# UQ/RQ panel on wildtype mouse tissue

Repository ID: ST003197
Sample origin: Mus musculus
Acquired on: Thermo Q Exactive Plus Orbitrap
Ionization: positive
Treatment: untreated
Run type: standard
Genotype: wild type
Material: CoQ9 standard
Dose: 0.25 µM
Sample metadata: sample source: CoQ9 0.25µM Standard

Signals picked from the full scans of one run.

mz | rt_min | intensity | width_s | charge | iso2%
954.732 | 9.36 | 2.1e4 | 1 | - | -
901.653 | 9.37 | 1.9e4 | 1 | - | -
880.629 | 9.37 | 2.5e4 | 2 | - | -
955.735 | 9.37 | 1.9e4 | 1 | - | -
877.741 | 9.37 | 1.7e4 | 1 | - | -
811.575 | 9.37 | 3.7e4 | 3 | - | -
888.751 | 9.37 | 2.4e4 | 2 | - | -
902.727 | 9.37 | 2.4e4 | 2 | - | -
605.414 | 9.37 | 2.3e4 | 6 | - | -
829.623 | 9.37 | 2.1e4 | 6 | 1 | -
635.460 | 9.37 | 2.1e4 | 5 | - | -
737.541 | 9.37 | 2.1e4 | 3 | - | -
849.604 | 9.37 | 2.0e4 | 2 | - | -
769.604 | 9.37 | 1.9e4 | 1 | 1 | -
861.606 | 9.37 | 1.9e4 | 2 | - | -
732.554 | 9.37 | 1.8e4 | 3 | - | -
839.667 | 9.38 | 3.5e4 | 1 | - | -
797.564 | 9.38 | 2.9e4 | 2 | - | -
800.578 | 9.38 | 2.0e4 | 4 | - | -
837.608 | 9.38 | 3.1e4 | 4 | - | -
840.681 | 9.38 | 2.5e4 | 2 | - | -
812.598 | 9.38 | 2.2e4 | 2 | - | -
942.734 | 9.38 | 2.2e4 | 3 | - | -
845.607 | 9.38 | 1.7e4 | 4 | - | -
901.669 | 9.39 | 2.4e4 | 1 | - | -
928.717 | 9.39 | 2.6e4 | 2 | - | -
853.611 | 9.39 | 2.3e4 | 3 | - | -
776.579 | 9.39 | 2.0e4 | 18 | - | -
781.586 | 9.39 | 2.0e4 | 2 | 1 | -
890.660 | 9.39 | 3.4e4 | 2 | - | -
902.722 | 9.39 | 2.0e4 | 1 | - | -
687.446 | 9.39 | 1.6e4 | 3 | - | -
645.447 | 9.39 | 2.8e4 | 5 | - | -
888.778 | 9.39 | 2.5e4 | 1 | - | -
703.401 | 9.39 | 2.3e4 | 3 | - | -
631.469 | 9.39 | 1.9e4 | 4 | - | -
659.516 | 9.39 | 1.8e4 | 2 | - | -
879.736 | 9.40 | 2.2e4 | 1 | - | -
629.478 | 9.40 | 2.5e4 | 4 | - | -
950.701 | 9.40 | 2.4e4 | 1 | - | -
605.418 | 9.40 | 2.4e4 | 3 | - | -
702.535 | 9.40 | 1.8e4 | 23 | - | -
633.449 | 9.40 | 1.7e4 | 3 | - | -
767.538 | 9.40 | 1.7e4 | 3 | - | -
967.706 | 9.41 | 2.4e4 | 2 | - | -
904.665 | 9.41 | 2.0e4 | 2 | - | -
946.725 | 9.42 | 2.0e4 | 2 | - | -
675.505 | 9.42 | 1.8e4 | 3 | - | -
687.446 | 9.42 | 1.7e4 | 4 | - | -
799.571 | 9.42 | 3.6e4 | 1 | - | -
952.721 | 9.42 | 2.9e4 | 2 | - | -
797.573 | 9.42 | 2.8e4 | 2 | 1 | -
771.601 | 9.42 | 2.4e4 | 3 | 1 | -
789.591 | 9.42 | 2.4e4 | 2 | - | -
786.587 | 9.42 | 2.1e4 | 1 | - | -
825.582 | 9.42 | 2.6e4 | 2 | - | -
843.690 | 9.42 | 2.4e4 | 1 | - | -
809.576 | 9.42 | 2.3e4 | 1 | - | -
614.810 | 9.42 | 2.3e4 | 3 | - | -
877.740 | 9.42 | 2.0e4 | 6 | - | -
862.752 | 9.42 | 1.8e4 | 4 | - | -
796.642 | 9.42 | 1.7e4 | 1 | - | -
947.691 | 9.43 | 3.7e4 | 5 | - | -
649.447 | 9.43 | 3.1e4 | 10 | - | -
950.683 | 9.43 | 3.0e4 | 4 | - | -
783.601 | 9.43 | 2.9e4 | 3 | - | -
840.674 | 9.43 | 2.8e4 | 3 | - | -
827.603 | 9.43 | 2.6e4 | 7 | - | -
619.438 | 9.43 | 2.5e4 | 4 | - | -
759.568 | 9.43 | 2.5e4 | 5 | - | -
955.722 | 9.43 | 2.4e4 | 5 | - | -
954.724 | 9.43 | 2.4e4 | 3 | - | -
793.587 | 9.43 | 2.2e4 | 2 | - | -
810.567 | 9.43 | 2.1e4 | 1 | - | -
802.591 | 9.43 | 2.0e4 | 6 | - | -
849.606 | 9.43 | 1.9e4 | 3 | - | -
732.547 | 9.43 | 1.8e4 | 4 | - | -
838.611 | 9.43 | 1.8e4 | 3 | - | -
837.596 | 9.43 | 3.3e4 | 4 | - | -
901.670 | 9.43 | 2.8e4 | 2 | - | -
671.471 | 9.43 | 2.5e4 | 4 | - | -
629.475 | 9.43 | 2.5e4 | 1 | - | -
659.529 | 9.43 | 2.4e4 | 2 | - | -
930.677 | 9.43 | 2.4e4 | 2 | - | -
861.622 | 9.43 | 2.2e4 | 2 | - | -
761.584 | 9.43 | 1.7e4 | 3 | - | -
648.481 | 9.43 | 1.7e4 | 1 | - | -
813.599 | 9.43 | 3.3e4 | 2 | - | -
781.600 | 9.43 | 1.7e4 | 1 | - | -
800.578 | 9.44 | 2.1e4 | 3 | - | -
843.718 | 9.44 | 1.9e4 | 1 | - | -
888.771 | 9.44 | 2.8e4 | 3 | - | -
635.457 | 9.44 | 1.8e4 | 1 | - | -
781.586 | 9.44 | 1.7e4 | 2 | - | -
874.782 | 9.45 | 2.0e4 | 1 | - | -
766.527 | 9.45 | 2.4e4 | 9 | - | -
825.585 | 9.46 | 2.6e4 | 9 | - | -
619.437 | 9.46 | 2.3e4 | 4 | - | -
781.598 | 9.46 | 2.1e4 | 2 | - | -
761.573 | 9.46 | 1.9e4 | 6 | - | -
853.720 | 9.46 | 1.8e4 | 3 | - | -
660.498 | 9.46 | 1.7e4 | 19 | - | -
964.718 | 9.46 | 1.6e4 | 1 | - | -
890.660 | 9.46 | 3.7e4 | 3 | - | -
872.758 | 9.46 | 3.5e4 | 7 | - | -
840.684 | 9.46 | 3.1e4 | 4 | - | -
819.599 | 9.46 | 2.5e4 | 7 | 1 | -
969.726 | 9.46 | 2.3e4 | 2 | 1 | 78
800.577 | 9.46 | 2.0e4 | 2 | - | -
901.689 | 9.46 | 2.8e4 | 2 | - | -
954.731 | 9.46 | 2.5e4 | 5 | - | -
703.401 | 9.46 | 1.8e4 | 3 | - | -
629.479 | 9.47 | 2.7e4 | 4 | - | -
827.599 | 9.47 | 2.7e4 | 4 | - | -
783.595 | 9.47 | 2.5e4 | 1 | - | -
961.713 | 9.47 | 2.3e4 | 5 | - | -
948.692 | 9.47 | 2.2e4 | 3 | - | -
829.611 | 9.47 | 2.1e4 | 2 | - | -
814.615 | 9.47 | 1.9e4 | 2 | - | -
965.713 | 9.47 | 1.9e4 | 1 | - | -
836.590 | 9.47 | 1.8e4 | 2 | - | -
748.551 | 9.47 | 1.8e4 | 10 | - | -
845.602 | 9.47 | 1.8e4 | 1 | - | -
767.534 | 9.47 | 1.8e4 | 2 | - | -
604.619 | 9.47 | 1.8e4 | 1 | - | -
703.419 | 9.47 | 1.8e4 | 8 | - | -
847.626 | 9.47 | 1.8e4 | 5 | - | -
900.691 | 9.47 | 1.7e4 | 2 | - | -
674.497 | 9.47 | 1.6e4 | 4 | - | -
843.719 | 9.47 | 2.7e4 | 8 | - | -
952.716 | 9.47 | 2.6e4 | 1 | - | -
793.577 | 9.47 | 2.1e4 | 5 | - | -
789.603 | 9.47 | 2.1e4 | 8 | - | -
810.550 | 9.47 | 2.0e4 | 3 | - | -
957.712 | 9.47 | 1.7e4 | 2 | - | -
672.536 | 9.48 | 2.0e4 | 11 | - | -
611.601 | 9.48 | 2.0e4 | 2 | - | -
631.475 | 9.48 | 1.9e4 | 4 | - | -
800.591 | 9.48 | 1.9e4 | 2 | - | -
651.450 | 9.48 | 1.8e4 | 5 | - | -
814.632 | 9.48 | 1.8e4 | 1 | - | -
786.596 | 9.48 | 1.7e4 | 1 | - | -
771.612 | 9.48 | 2.3e4 | 1 | - | -
767.543 | 9.48 | 1.7e4 | 3 | - | -
614.487 | 9.48 | 1.7e4 | 9 | - | -
966.720 | 9.48 | 1.6e4 | 2 | - | -
890.686 | 9.48 | 2.9e4 | 1 | - | -
950.690 | 9.48 | 2.7e4 | 2 | - | -
930.665 | 9.48 | 2.5e4 | 2 | - | -
757.589 | 9.48 | 2.3e4 | 5 | - | -
759.567 | 9.48 | 2.3e4 | 3 | - | -
864.640 | 9.48 | 2.3e4 | 2 | - | -
838.613 | 9.48 | 2.2e4 | 2 | - | -
823.597 | 9.48 | 2.1e4 | 1 | - | -
760.581 | 9.48 | 1.8e4 | 1 | - | -
899.732 | 9.49 | 3.6e4 | 2 | - | -
649.452 | 9.49 | 2.7e4 | 3 | - | -
888.778 | 9.49 | 2.7e4 | 1 | - | -
952.710 | 9.49 | 2.4e4 | 3 | - | -
838.627 | 9.49 | 2.0e4 | 1 | - | -
737.532 | 9.49 | 1.7e4 | 2 | - | -
633.449 | 9.50 | 1.8e4 | 5 | - | -
732.547 | 9.50 | 1.9e4 | 3 | - | -
693.471 | 9.50 | 1.9e4 | 5 | 1 | -
783.595 | 9.51 | 1.9e4 | 1 | 1 | -
810.566 | 9.51 | 2.0e4 | 1 | - | -
821.611 | 9.51 | 1.9e4 | 4 | 1 | -
947.700 | 9.51 | 3.3e4 | 3 | - | -
649.446 | 9.51 | 3.0e4 | 5 | - | -
853.601 | 9.51 | 2.5e4 | 1 | - | -
823.579 | 9.51 | 1.8e4 | 2 | - | -
771.605 | 9.51 | 1.7e4 | 2 | - | -
604.618 | 9.51 | 1.7e4 | 1 | - | -
835.583 | 9.52 | 2.6e4 | 9 | - | -
851.600 | 9.52 | 2.0e4 | 3 | - | -
837.602 | 9.52 | 3.7e4 | 4 | 1 | -
928.710 | 9.52 | 3.6e4 | 10 | - | -
621.439 | 9.52 | 3.3e4 | 7 | - | -
797.573 | 9.52 | 3.2e4 | 2 | - | -
872.761 | 9.52 | 3.0e4 | 3 | - | -
859.685 | 9.52 | 2.8e4 | 14 | - | -
877.738 | 9.52 | 2.8e4 | 1 | - | -
952.722 | 9.52 | 2.8e4 | 1 | - | -
829.621 | 9.52 | 2.7e4 | 3 | - | -
783.578 | 9.52 | 2.7e4 | 3 | - | -
930.662 | 9.52 | 2.7e4 | 2 | - | -
737.543 | 9.52 | 2.5e4 | 6 | - | -
819.595 | 9.52 | 2.5e4 | 4 | - | -
904.671 | 9.52 | 2.5e4 | 2 | - | -
845.612 | 9.52 | 2.3e4 | 3 | 1 | -
861.610 | 9.52 | 2.2e4 | 2 | 1 | -
631.471 | 9.52 | 2.2e4 | 2 | - | -
755.572 | 9.52 | 2.1e4 | 8 | - | -
659.530 | 9.52 | 2.1e4 | 3 | - | -
687.439 | 9.52 | 2.0e4 | 3 | - | -
675.505 | 9.52 | 1.8e4 | 2 | - | -
817.585 | 9.52 | 1.8e4 | 4 | - | -
971.727 | 9.52 | 1.6e4 | 2 | 1 | -
899.729 | 9.52 | 3.7e4 | 1 | - | -
842.699 | 9.52 | 3.1e4 | 17 | - | -
945.729 | 9.52 | 3.1e4 | 2 | - | -
901.664 | 9.52 | 2.3e4 | 2 | - | -
800.579 | 9.52 | 2.1e4 | 1 | - | -
688.531 | 9.52 | 2.0e4 | 18 | - | -
648.476 | 9.52 | 1.9e4 | 7 | - | -
809.572 | 9.52 | 1.9e4 | 1 | - | -
840.676 | 9.54 | 3.1e4 | 3 | - | -
639.413 | 9.54 | 2.6e4 | 11 | - | -
888.776 | 9.54 | 2.4e4 | 2 | - | -
836.585 | 9.54 | 1.8e4 | 1 | - | -
772.600 | 9.54 | 1.7e4 | 5 | - | -
960.722 | 9.54 | 1.6e4 | 5 | - | -
863.648 | 9.54 | 3.8e4 | 2 | - | -
950.683 | 9.54 | 2.9e4 | 3 | - | -
952.712 | 9.54 | 2.8e4 | 10 | - | -
945.711 | 9.54 | 2.8e4 | 2 | - | -
942.731 | 9.54 | 2.6e4 | 1 | - | -
957.699 | 9.54 | 2.1e4 | 2 | - | -
948.693 | 9.54 | 2.1e4 | 1 | - | -
781.598 | 9.54 | 2.0e4 | 2 | - | -
902.720 | 9.54 | 1.8e4 | 2 | - | -
903.670 | 9.54 | 3.2e4 | 5 | - | -
853.632 | 9.54 | 2.7e4 | 2 | - | -
838.626 | 9.54 | 2.5e4 | 1 | - | -
946.731 | 9.54 | 2.4e4 | 7 | - | -
793.574 | 9.54 | 2.3e4 | 2 | - | -
827.595 | 9.54 | 2.2e4 | 3 | - | -
877.752 | 9.54 | 2.2e4 | 1 | - | -
770.611 | 9.54 | 2.1e4 | 9 | - | -
732.552 | 9.54 | 2.1e4 | 5 | - | -
810.553 | 9.54 | 2.0e4 | 3 | - | -
716.551 | 9.54 | 2.0e4 | 14 | - | -
967.721 | 9.54 | 1.9e4 | 2 | - | -
753.520 | 9.54 | 1.6e4 | 9 | - | -
784.609 | 9.54 | 1.6e4 | 2 | - | -
659.520 | 9.56 | 2.1e4 | 2 | - | -
847.624 | 9.56 | 2.0e4 | 9 | - | -
874.803 | 9.56 | 1.8e4 | 2 | - | -
835.582 | 9.57 | 3.8e4 | 6 | 1 | -
809.587 | 9.57 | 3.4e4 | 2 | - | -
928.719 | 9.57 | 3.4e4 | 1 | - | -
880.659 | 9.57 | 3.3e4 | 9 | - | -
673.489 | 9.57 | 3.0e4 | 18 | - | -
757.585 | 9.57 | 2.7e4 | 3 | - | -
815.625 | 9.57 | 2.5e4 | 3 | - | -
843.686 | 9.57 | 2.5e4 | 2 | - | -
619.438 | 9.57 | 2.5e4 | 13 | - | -
963.726 | 9.57 | 2.4e4 | 16 | - | -
631.468 | 9.57 | 2.3e4 | 3 | - | -
814.619 | 9.57 | 2.2e4 | 2 | - | -
970.735 | 9.57 | 2.2e4 | 5 | - | -
930.662 | 9.57 | 2.2e4 | 2 | - | -
802.596 | 9.57 | 2.1e4 | 13 | - | -
845.609 | 9.57 | 1.9e4 | 3 | 1 | -
767.533 | 9.57 | 1.8e4 | 1 | - | -
755.580 | 9.57 | 1.7e4 | 1 | - | -
784.599 | 9.57 | 1.7e4 | 2 | - | -
903.671 | 9.57 | 3.4e4 | 2 | - | -
840.668 | 9.57 | 3.0e4 | 1 | - | -
797.571 | 9.57 | 2.9e4 | 2 | - | -
629.477 | 9.57 | 2.8e4 | 11 | - | -
645.454 | 9.57 | 2.3e4 | 8 | 1 | -
604.608 | 9.57 | 2.0e4 | 7 | - | -
796.642 | 9.57 | 1.8e4 | 3 | - | -
693.479 | 9.57 | 1.8e4 | 2 | - | -
770.622 | 9.57 | 1.7e4 | 1 | - | -
731.551 | 9.57 | 1.7e4 | 6 | - | -
973.717 | 9.57 | 1.7e4 | 3 | - | -
747.551 | 9.57 | 1.6e4 | 3 | - | -
635.461 | 9.57 | 2.3e4 | 11 | - | -
614.491 | 9.57 | 1.9e4 | 1 | - | -
747.540 | 9.57 | 1.7e4 | 1 | - | -
638.607 | 9.58 | 1.8e4 | 3 | - | -
783.598 | 9.58 | 2.9e4 | 2 | - | -
644.503 | 9.58 | 2.6e4 | 12 | - | -
752.508 | 9.58 | 2.3e4 | 25 | - | -
648.468 | 9.58 | 2.1e4 | 2 | - | -
926.712 | 9.59 | 3.2e4 | 2 | - | -
827.593 | 9.59 | 2.6e4 | 2 | - | -
963.716 | 9.59 | 2.4e4 | 2 | 1 | -
946.718 | 9.59 | 1.9e4 | 2 | - | -
723.504 | 9.59 | 1.9e4 | 3 | - | -
851.582 | 9.59 | 1.6e4 | 2 | - | -
839.661 | 9.59 | 3.8e4 | 4 | - | -
837.604 | 9.59 | 3.3e4 | 5 | 1 | -
755.584 | 9.59 | 2.2e4 | 1 | - | -
789.591 | 9.59 | 2.0e4 | 1 | - | -
838.624 | 9.59 | 1.9e4 | 2 | - | -
812.614 | 9.59 | 1.9e4 | 1 | - | -
878.744 | 9.59 | 1.8e4 | 3 | - | -
605.528 | 9.59 | 1.7e4 | 10 | 1 | -
771.592 | 9.59 | 2.3e4 | 3 | - | -
963.730 | 9.59 | 3.6e4 | 2 | 1 | 85
888.755 | 9.59 | 3.6e4 | 2 | - | -
967.716 | 9.59 | 3.5e4 | 1 | - | -
825.596 | 9.59 | 3.5e4 | 2 | 1 | -
814.621 | 9.59 | 3.3e4 | 1 | - | -
859.687 | 9.59 | 3.3e4 | 8 | - | -
950.689 | 9.59 | 3.3e4 | 3 | - | -
969.729 | 9.59 | 3.0e4 | 4 | 1 | 92
877.752 | 9.59 | 2.9e4 | 3 | - | -
901.683 | 9.59 | 2.9e4 | 3 | - | -
861.613 | 9.59 | 2.6e4 | 4 | - | -
793.573 | 9.59 | 2.6e4 | 5 | - | -
959.713 | 9.59 | 2.5e4 | 12 | - | -
900.780 | 9.59 | 2.5e4 | 1 | - | -
774.579 | 9.59 | 2.5e4 | 18 | - | -
703.401 | 9.59 | 2.4e4 | 3 | - | -
781.594 | 9.59 | 2.4e4 | 5 | - | -
823.604 | 9.59 | 2.3e4 | 3 | - | -
833.602 | 9.59 | 2.2e4 | 13 | 1 | -
874.803 | 9.59 | 2.2e4 | 4 | - | -
821.613 | 9.59 | 2.1e4 | 3 | - | -
817.591 | 9.59 | 1.8e4 | 9 | 1 | -
626.590 | 9.59 | 1.8e4 | 6 | - | -
699.395 | 9.59 | 1.7e4 | 1 | - | -
674.502 | 9.59 | 1.7e4 | 3 | - | -
605.415 | 9.60 | 2.5e4 | 2 | - | -
729.423 | 9.60 | 1.9e4 | 16 | - | -
723.508 | 9.60 | 2.2e4 | 7 | - | -
639.414 | 9.60 | 2.2e4 | 7 | - | -
784.593 | 9.60 | 1.7e4 | 4 | - | -
621.436 | 9.60 | 3.3e4 | 11 | - | -
944.721 | 9.60 | 3.1e4 | 13 | - | -
759.572 | 9.60 | 2.5e4 | 2 | - | -
755.572 | 9.60 | 2.2e4 | 5 | - | -
809.572 | 9.60 | 3.1e4 | 3 | - | -
840.671 | 9.60 | 3.0e4 | 2 | - | -
658.512 | 9.60 | 2.6e4 | 10 | - | -
645.447 | 9.60 | 2.5e4 | 2 | - | -
946.730 | 9.60 | 2.3e4 | 5 | - | -
948.685 | 9.60 | 2.2e4 | 1 | - | -
900.669 | 9.60 | 2.0e4 | 2 | - | -
614.800 | 9.60 | 2.0e4 | 2 | - | -
851.603 | 9.60 | 1.8e4 | 4 | - | -
791.559 | 9.60 | 1.8e4 | 14 | - | -
618.618 | 9.60 | 1.8e4 | 11 | - | -
733.544 | 9.60 | 1.7e4 | 7 | - | -
875.654 | 9.60 | 1.7e4 | 2 | - | -
746.564 | 9.60 | 1.6e4 | 7 | - | -
928.712 | 9.61 | 3.5e4 | 3 | - | -
843.717 | 9.61 | 3.0e4 | 6 | - | -
955.718 | 9.61 | 2.9e4 | 4 | - | -
942.715 | 9.61 | 2.9e4 | 10 | - | -
856.652 | 9.61 | 2.8e4 | 11 | - | -
783.576 | 9.61 | 2.6e4 | 1 | - | -
967.710 | 9.61 | 2.6e4 | 12 | - | -
864.646 | 9.61 | 2.6e4 | 8 | - | -
961.708 | 9.61 | 2.3e4 | 9 | - | -
830.641 | 9.61 | 1.8e4 | 7 | - | -
878.756 | 9.61 | 1.8e4 | 2 | - | -
960.723 | 9.61 | 1.6e4 | 5 | - | -
769.594 | 9.61 | 2.5e4 | 9 | - | -
842.699 | 9.62 | 2.7e4 | 9 | - | -
713.437 | 9.62 | 2.2e4 | 14 | - | -
961.716 | 9.62 | 2.2e4 | 2 | - | -
659.532 | 9.62 | 1.8e4 | 2 | - | -
796.646 | 9.62 | 1.7e4 | 2 | - | -
849.607 | 9.62 | 1.6e4 | 1 | - | -
649.444 | 9.62 | 2.6e4 | 7 | - | -
759.560 | 9.62 | 2.5e4 | 1 | - | -
757.589 | 9.62 | 2.3e4 | 3 | - | -
730.563 | 9.62 | 1.7e4 | 24 | - | -
770.609 | 9.62 | 1.7e4 | 8 | - | -
809.585 | 9.62 | 2.7e4 | 1 | - | -
810.549 | 9.62 | 2.1e4 | 1 | - | -
766.524 | 9.62 | 2.1e4 | 9 | - | -
675.501 | 9.62 | 1.9e4 | 4 | - | -
648.476 | 9.62 | 1.8e4 | 2 | - | -
965.714 | 9.63 | 2.5e4 | 3 | - | -
737.544 | 9.63 | 2.0e4 | 7 | - | -
687.439 | 9.63 | 1.8e4 | 4 | - | -
888.752 | 9.63 | 3.0e4 | 1 | - | -
957.699 | 9.63 | 2.2e4 | 2 | - | -
810.560 | 9.63 | 2.0e4 | 2 | - | -
789.597 | 9.63 | 1.8e4 | 4 | - | -
732.545 | 9.63 | 1.8e4 | 3 | - | -
888.777 | 9.64 | 2.5e4 | 1 | - | -
877.738 | 9.64 | 2.8e4 | 2 | 1 | -
675.499 | 9.64 | 1.7e4 | 1 | - | -
827.593 | 9.64 | 2.3e4 | 1 | - | -
775.574 | 9.65 | 2.8e4 | 7 | - | -
835.571 | 9.65 | 2.3e4 | 1 | - | -
811.587 | 9.65 | 3.9e4 | 1 | - | -
809.570 | 9.65 | 2.7e4 | 4 | - | -
645.456 | 9.65 | 2.4e4 | 3 | - | -
971.734 | 9.65 | 2.3e4 | 1 | - | -
864.644 | 9.65 | 2.3e4 | 4 | - | -
880.753 | 9.65 | 2.1e4 | 4 | - | -
959.703 | 9.65 | 2.1e4 | 1 | - | -
796.647 | 9.65 | 2.1e4 | 1 | - | -
955.725 | 9.65 | 2.0e4 | 3 | - | -
642.513 | 9.65 | 1.9e4 | 12 | - | -
829.619 | 9.65 | 1.8e4 | 3 | - | -
973.736 | 9.65 | 1.7e4 | 4 | - | -
635.468 | 9.65 | 1.7e4 | 1 | - | -
691.500 | 9.65 | 1.7e4 | 3 | - | -
953.721 | 9.65 | 3.6e4 | 3 | - | -
928.710 | 9.65 | 3.6e4 | 1 | - | -
903.669 | 9.65 | 3.5e4 | 6 | 1 | -
